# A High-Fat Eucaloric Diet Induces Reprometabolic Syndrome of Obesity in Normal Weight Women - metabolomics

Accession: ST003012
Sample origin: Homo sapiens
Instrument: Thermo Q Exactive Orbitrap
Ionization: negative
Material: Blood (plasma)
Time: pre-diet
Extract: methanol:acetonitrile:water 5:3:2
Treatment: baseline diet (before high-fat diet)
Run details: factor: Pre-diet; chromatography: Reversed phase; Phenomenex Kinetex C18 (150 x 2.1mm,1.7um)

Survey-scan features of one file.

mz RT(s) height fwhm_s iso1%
612.332 194 6.7e4 4 -
752.555 195 8.7e4 4 -
509.362 195 7.5e4 3 -
449.364 195 7.3e4 3 -
271.095 195 7.1e4 4 -
163.025 195 4.3e5 2 -
164.046 195 4.1e5 50 -
145.014 195 3.5e5 1 -
176.057 195 3.2e5 39 -
241.084 195 2.4e5 39 -
171.030 195 2.3e5 2 -
167.020 195 1.7e5 4 -
204.052 195 1.7e5 5 -
253.085 195 1.7e5 38 -
135.038 195 1.6e5 6 -
203.068 195 1.4e5 22 -
263.105 195 1.4e5 9 -
281.127 195 1.3e5 40 -
267.100 195 1.3e5 40 -
137.054 195 1.2e5 28 -
320.138 195 1.1e5 10 -
162.086 195 1.1e5 40 -
96.019 195 1.0e5 4 -
236.069 195 9.8e4 4 -
220.084 195 9.6e4 5 -
112.014 195 9.2e4 10 -
245.116 195 9.2e4 33 -
176.065 195 8.7e4 10 -
211.081 195 8.2e4 3 -
183.042 195 8.0e4 11 -
189.097 195 7.4e4 3 -
239.060 196 7.6e4 3 -
701.541 196 7.3e4 5 -
567.463 196 9.0e4 3 -
206.076 196 8.7e4 13 -
194.049 196 8.3e4 7 -
441.396 197 1.3e5 2 -
238.093 197 1.1e5 5 -
106.028 197 9.2e4 4 -
117.931 197 9.2e4 8 -
